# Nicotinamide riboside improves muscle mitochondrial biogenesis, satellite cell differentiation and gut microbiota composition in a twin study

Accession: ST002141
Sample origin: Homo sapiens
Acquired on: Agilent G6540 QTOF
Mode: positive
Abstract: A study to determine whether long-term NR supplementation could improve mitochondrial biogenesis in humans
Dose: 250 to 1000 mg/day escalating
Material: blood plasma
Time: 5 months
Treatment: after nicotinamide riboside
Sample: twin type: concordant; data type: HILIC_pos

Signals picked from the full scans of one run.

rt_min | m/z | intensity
0.42 | 604.384 | 2.5e4
0.42 | 1194.819 | 3.8e3
0.43 | 515.414 | 1.4e6
0.43 | 532.441 | 1.3e6
0.43 | 663.455 | 9.2e5
0.43 | 537.396 | 6.3e4
0.43 | 604.461 | 5.2e4
0.43 | 553.369 | 2.8e4
0.43 | 559.451 | 2.4e4
0.43 | 329.215 | 2.1e4
0.43 | 647.459 | 1.9e4
0.43 | 621.311 | 1.8e4
0.43 | 560.464 | 1.3e4
0.43 | 499.436 | 1.3e4
0.43 | 707.491 | 1.3e4
0.43 | 750.407 | 1.1e4
0.43 | 607.391 | 9.5e3
0.43 | 550.415 | 8.1e3
0.43 | 546.454 | 7.3e3
0.43 | 801.553 | 4.7e3
0.43 | 347.225 | 3.9e3
0.43 | 721.508 | 3.6e3
0.43 | 587.436 | 3.1e3
0.43 | 898.785 | 2.9e3
0.43 | 872.769 | 2.7e3
0.44 | 431.180 | 5.1e4
0.44 | 531.408 | 2.0e4
0.44 | 429.373 | 2.0e4
0.44 | 637.307 | 1.9e4
0.44 | 654.333 | 1.9e4
0.44 | 473.319 | 1.2e4
0.44 | 566.411 | 7.3e3
0.44 | 565.405 | 6.0e3
0.44 | 549.411 | 5.8e3
0.44 | 567.419 | 5.7e3
0.44 | 445.369 | 5.6e3
0.44 | 403.233 | 4.6e3
0.44 | 571.450 | 2.9e3
0.45 | 226.181 | 2.4e5
0.45 | 228.197 | 2.2e5
0.45 | 244.192 | 9.7e4
0.45 | 338.343 | 6.8e4
0.45 | 551.425 | 4.4e4
0.45 | 208.170 | 3.7e4
0.45 | 198.186 | 2.3e4
0.45 | 714.370 | 1.9e4
0.45 | 742.402 | 1.8e4
0.45 | 191.144 | 9.5e3
0.45 | 369.352 | 9.1e3
0.45 | 399.251 | 9.0e3
0.45 | 368.316 | 8.5e3
0.45 | 728.385 | 8.0e3
0.45 | 214.181 | 5.8e3
0.45 | 173.133 | 5.6e3
0.45 | 242.176 | 5.5e3
0.45 | 269.226 | 5.3e3
0.45 | 588.350 | 5.2e3
0.45 | 254.213 | 5.1e3
0.45 | 224.165 | 4.8e3
0.45 | 256.228 | 4.8e3
0.45 | 211.170 | 4.8e3
0.45 | 193.159 | 4.5e3
0.45 | 896.298 | 4.0e3
0.45 | 530.312 | 4.0e3
0.45 | 163.148 | 3.3e3
0.45 | 175.148 | 3.1e3
0.45 | 756.414 | 2.8e3
0.45 | 538.524 | 2.6e3
0.46 | 568.298 | 2.6e6
0.46 | 585.272 | 1.3e6
0.46 | 640.319 | 1.4e5
0.46 | 584.264 | 1.1e5
0.46 | 299.140 | 8.4e4
0.46 | 816.424 | 7.3e4
0.46 | 392.192 | 6.9e4
0.46 | 622.309 | 4.6e4
0.46 | 595.308 | 1.9e4
0.46 | 177.055 | 1.7e4
0.46 | 223.097 | 1.7e4
0.46 | 436.218 | 1.5e4
0.46 | 581.240 | 1.4e4
0.46 | 583.255 | 1.3e4
0.46 | 464.213 | 9.2e3
0.46 | 524.273 | 9.0e3
0.46 | 380.337 | 8.7e3
0.46 | 575.467 | 6.7e3
0.46 | 577.483 | 6.6e3
0.46 | 450.235 | 6.1e3
0.46 | 475.298 | 6.0e3
0.46 | 551.272 | 5.8e3
0.46 | 694.331 | 5.6e3
0.46 | 430.244 | 5.6e3
0.46 | 595.499 | 5.6e3
0.46 | 888.444 | 5.5e3
0.46 | 149.023 | 5.4e3
0.46 | 281.248 | 5.2e3
0.46 | 336.322 | 5.1e3
0.46 | 639.191 | 4.7e3
0.46 | 397.236 | 4.0e3
0.46 | 352.321 | 3.6e3
0.46 | 354.336 | 3.6e3
0.46 | 870.435 | 3.2e3
0.46 | 363.311 | 3.1e3
0.46 | 593.478 | 3.1e3
0.46 | 607.253 | 3.1e3
0.46 | 279.232 | 3.0e3
0.46 | 342.192 | 2.7e3
0.46 | 347.172 | 2.7e3
0.47 | 320.171 | 7.5e4
0.47 | 444.296 | 3.3e4
0.47 | 424.363 | 1.3e4
0.47 | 468.389 | 1.1e4
0.47 | 326.306 | 7.7e3
0.47 | 295.227 | 6.9e3
0.47 | 556.297 | 6.3e3
0.47 | 698.359 | 6.2e3
0.47 | 496.276 | 6.0e3
0.47 | 588.291 | 6.0e3
0.47 | 300.289 | 5.3e3
0.47 | 99.044 | 5.1e3
0.47 | 443.301 | 5.1e3
0.47 | 417.229 | 4.2e3
0.47 | 724.225 | 4.1e3
0.47 | 540.302 | 4.1e3
0.47 | 315.195 | 4.1e3
0.47 | 297.243 | 3.8e3
0.47 | 459.251 | 3.5e3
0.47 | 573.335 | 3.1e3
0.47 | 623.227 | 2.9e3
0.47 | 541.294 | 2.6e3
0.48 | 430.281 | 1.7e4
0.48 | 315.134 | 1.5e4
0.48 | 432.238 | 1.4e4
0.48 | 183.078 | 1.3e4
0.48 | 429.284 | 1.2e4
0.48 | 324.202 | 8.4e3
0.48 | 512.416 | 8.0e3
0.48 | 556.443 | 5.2e3
0.48 | 672.379 | 4.6e3
0.48 | 600.468 | 3.4e3
0.48 | 417.336 | 3.0e3
0.48 | 331.130 | 2.8e3
0.49 | 387.193 | 9.5e4
0.49 | 207.159 | 2.1e4
0.49 | 415.269 | 2.0e4
0.49 | 431.231 | 1.6e4
0.49 | 431.314 | 1.5e4
0.49 | 200.164 | 1.5e4
0.49 | 109.101 | 6.6e3
0.49 | 804.458 | 4.7e3
0.49 | 224.185 | 4.2e3
0.49 | 127.111 | 4.2e3
0.49 | 198.149 | 3.4e3
0.49 | 448.218 | 2.6e3
0.50 | 655.316 | 2.0e4
0.50 | 182.058 | 2.0e4
0.50 | 338.181 | 1.0e4
0.50 | 401.254 | 1.0e4
0.50 | 165.031 | 1.0e4
0.50 | 288.253 | 6.8e3
0.50 | 257.175 | 4.6e3
0.50 | 406.207 | 4.6e3
0.50 | 512.270 | 3.3e3
0.50 | 563.213 | 2.6e3
0.51 | 514.286 | 9.3e4
0.51 | 249.134 | 3.6e4
0.51 | 591.316 | 9.4e3
0.51 | 287.149 | 9.4e3
0.51 | 136.112 | 5.9e3
0.51 | 470.259 | 4.3e3
0.51 | 590.308 | 4.1e3
0.51 | 589.300 | 3.6e3
0.51 | 536.270 | 3.6e3
0.51 | 268.173 | 2.6e3
0.52 | 266.160 | 3.8e4
0.52 | 547.221 | 6.7e3
0.52 | 251.185 | 3.0e3
0.52 | 285.124 | 2.7e3
0.53 | 301.119 | 8.2e3
0.53 | 452.213 | 4.0e3
0.53 | 111.117 | 3.1e3
0.53 | 284.331 | 2.8e3
0.53 | 666.334 | 2.5e3
0.54 | 357.279 | 2.3e4
0.54 | 396.223 | 6.6e3
0.54 | 277.097 | 6.2e3
0.54 | 240.144 | 5.4e3
0.54 | 411.330 | 3.1e3
0.55 | 195.088 | 3.4e4
0.55 | 363.217 | 1.4e4
0.55 | 289.119 | 1.1e4
0.55 | 211.144 | 8.0e3
0.55 | 193.143 | 2.6e3
0.55 | 205.097 | 2.6e3
0.56 | 198.053 | 4.4e4
0.56 | 181.026 | 2.9e4
0.56 | 223.097 | 1.8e4
0.56 | 225.064 | 7.5e3
0.56 | 370.207 | 6.0e3
0.56 | 181.086 | 4.9e3
0.56 | 197.128 | 3.9e3
0.57 | 593.333 | 4.0e4
0.57 | 422.100 | 3.3e4
0.57 | 273.170 | 4.9e3
0.57 | 180.102 | 3.5e3
0.57 | 319.129 | 2.8e3
0.58 | 595.349 | 1.2e5
0.58 | 597.364 | 5.5e4
0.58 | 442.161 | 6.6e3
0.58 | 271.207 | 4.7e3
0.58 | 294.111 | 4.4e3
0.58 | 478.197 | 3.7e3
0.58 | 199.108 | 3.5e3
0.59 | 114.091 | 2.7e6
0.59 | 227.176 | 3.1e5
0.59 | 79.054 | 5.7e3
0.59 | 96.081 | 4.7e3
0.59 | 69.070 | 4.5e3
0.59 | 776.539 | 3.9e3
0.60 | 583.256 | 8.4e4
0.60 | 220.147 | 6.4e3
0.60 | 210.221 | 5.9e3
0.60 | 582.248 | 3.9e3
0.60 | 466.352 | 3.2e3
0.61 | 333.145 | 3.0e4
0.61 | 349.140 | 5.8e3
0.61 | 132.102 | 4.1e3
0.62 | 284.171 | 1.4e4
0.62 | 267.145 | 9.9e3
0.62 | 631.240 | 5.2e3
0.62 | 402.359 | 3.6e3
0.62 | 125.107 | 2.8e3
0.63 | 460.276 | 1.7e4
0.63 | 647.236 | 2.7e3
0.64 | 665.246 | 4.7e4
0.64 | 585.269 | 3.0e4
0.64 | 144.102 | 2.0e4
0.64 | 166.159 | 8.7e3
0.64 | 192.106 | 6.7e3
0.64 | 184.206 | 3.3e3
0.65 | 876.683 | 1.4e4
0.65 | 874.667 | 1.3e4
0.65 | 181.072 | 1.2e4
0.65 | 878.699 | 1.1e4
0.65 | 872.653 | 8.1e3
0.65 | 100.075 | 7.9e3
0.65 | 902.699 | 4.0e3
0.65 | 900.682 | 3.1e3
0.65 | 538.483 | 3.1e3
0.65 | 870.635 | 2.8e3
0.65 | 169.097 | 2.5e3
0.66 | 792.592 | 3.6e5
0.66 | 818.607 | 2.6e5
0.66 | 790.576 | 1.5e5
0.66 | 816.591 | 7.1e4
0.66 | 848.651 | 2.7e4
0.66 | 854.570 | 2.6e4
0.66 | 846.636 | 2.3e4
0.66 | 850.667 | 2.2e4
0.66 | 860.616 | 1.9e4
0.66 | 856.583 | 1.8e4
0.66 | 858.599 | 1.4e4
0.66 | 862.630 | 1.0e4
0.66 | 228.233 | 9.9e3
0.66 | 844.621 | 9.6e3
0.66 | 842.604 | 5.3e3
0.67 | 834.602 | 8.8e5
0.67 | 794.607 | 6.3e5
0.67 | 832.587 | 4.0e5
0.67 | 766.577 | 3.7e5
0.67 | 768.591 | 2.6e5
0.67 | 830.570 | 5.5e4
0.67 | 130.159 | 4.2e4
0.67 | 765.563 | 1.5e4
0.67 | 1584.171 | 3.7e3
0.67 | 170.154 | 3.2e3
0.68 | 806.571 | 2.9e6
0.68 | 808.585 | 1.7e6
0.68 | 810.602 | 1.5e6
0.68 | 1588.135 | 1.2e5
0.68 | 804.555 | 5.2e4
0.68 | 1576.166 | 2.2e4
0.68 | 1550.151 | 1.4e4
0.69 | 782.571 | 2.7e6
0.69 | 784.585 | 2.0e6
0.69 | 786.601 | 1.6e6
0.69 | 780.556 | 6.0e5
0.69 | 1564.134 | 1.3e5
0.69 | 742.575 | 5.9e4
0.69 | 426.358 | 3.6e4
0.69 | 1562.117 | 2.6e4
0.69 | 779.543 | 7.6e3
0.69 | 1526.144 | 6.5e3
0.69 | 125.000 | 5.5e3
0.69 | 1524.135 | 4.4e3
0.69 | 428.371 | 4.3e3
0.69 | 1561.114 | 3.7e3
0.69 | 716.558 | 3.4e3
0.69 | 740.559 | 2.7e3
0.70 | 758.571 | 6.1e6
0.70 | 756.556 | 3.5e5
0.70 | 1516.136 | 3.1e5
0.70 | 1542.148 | 2.1e5
0.70 | 1540.134 | 1.5e5
0.70 | 1538.118 | 3.6e4
0.70 | 1514.119 | 3.5e4
0.70 | 184.074 | 2.7e4
0.70 | 754.539 | 1.8e4
0.70 | 1530.144 | 8.3e3
0.70 | 718.571 | 6.7e3
0.70 | 775.601 | 5.3e3
0.70 | 1512.106 | 4.4e3
0.70 | 828.609 | 3.1e3
0.70 | 1500.132 | 2.8e3
0.71 | 732.556 | 2.2e5
0.71 | 730.539 | 7.2e4
0.71 | 185.129 | 5.8e4
0.71 | 398.327 | 3.0e4
0.71 | 195.123 | 3.0e4
0.71 | 1490.117 | 2.2e4
0.71 | 706.539 | 2.1e4
0.71 | 400.343 | 2.1e4
0.71 | 1488.106 | 7.4e3
0.71 | 212.149 | 4.6e3
0.71 | 422.327 | 3.4e3
0.71 | 123.055 | 2.8e3
0.72 | 370.297 | 2.1e5
0.72 | 372.311 | 3.6e4
0.72 | 358.296 | 9.9e3
0.72 | 394.297 | 8.8e3
0.72 | 704.524 | 8.8e3
0.72 | 396.312 | 8.8e3
0.72 | 122.097 | 8.5e3
0.72 | 151.097 | 8.4e3
0.72 | 1508.106 | 3.7e3
0.72 | 168.124 | 3.7e3
0.72 | 678.509 | 3.3e3
0.72 | 126.091 | 2.6e3
0.72 | 1535.131 | 2.6e3
0.73 | 585.272 | 7.3e4
0.73 | 368.280 | 6.7e4
0.73 | 750.545 | 1.8e4
0.73 | 748.530 | 1.6e4
0.73 | 1342.833 | 1.4e4
0.73 | 392.280 | 7.9e3
0.73 | 776.571 | 7.5e3
0.73 | 570.310 | 5.4e3
0.73 | 1368.844 | 5.2e3
0.73 | 1366.833 | 5.1e3
0.73 | 316.212 | 4.4e3
0.73 | 826.595 | 2.7e3
0.73 | 822.627 | 2.7e3
0.74 | 184.170 | 2.0e4
0.74 | 114.092 | 1.3e4
0.74 | 724.528 | 9.6e3
0.74 | 356.280 | 8.9e3
0.74 | 174.149 | 3.7e3
0.74 | 128.107 | 3.5e3
0.74 | 583.256 | 2.8e3
0.74 | 722.517 | 2.6e3
0.74 | 1550.121 | 2.5e3
0.75 | 344.280 | 7.5e4
0.75 | 366.265 | 1.9e4
0.75 | 136.112 | 4.2e3
0.75 | 599.389 | 3.2e3
0.75 | 802.596 | 3.0e3
0.75 | 142.159 | 2.7e3
0.76 | 342.265 | 1.5e5
0.76 | 764.524 | 3.7e4
0.76 | 776.579 | 1.6e4
0.76 | 1522.089 | 2.8e3
0.77 | 774.566 | 2.0e4
0.77 | 740.523 | 2.0e4
0.77 | 138.128 | 4.6e3
0.77 | 738.508 | 4.1e3
0.78 | 301.119 | 2.8e3
0.79 | 139.051 | 4.0e3
0.79 | 767.568 | 3.9e3
0.80 | 340.250 | 9.3e3
0.80 | 716.523 | 6.2e3
0.82 | 316.249 | 2.3e5
0.82 | 328.249 | 1.5e4
0.82 | 124.087 | 4.1e3
0.83 | 153.066 | 2.2e5
0.83 | 140.144 | 2.0e4
0.83 | 386.291 | 1.7e4
0.83 | 146.082 | 6.6e3
0.83 | 394.353 | 4.3e3
0.83 | 86.060 | 3.0e3
0.85 | 136.040 | 1.9e4
0.85 | 164.074 | 7.4e3
0.85 | 438.379 | 4.8e3
0.85 | 682.363 | 2.9e3
0.86 | 174.149 | 5.3e4
0.86 | 284.171 | 2.2e4
0.86 | 267.145 | 1.2e4
0.86 | 338.233 | 5.1e3
0.87 | 314.233 | 9.9e4
0.87 | 183.113 | 7.4e3
0.87 | 190.144 | 5.1e3
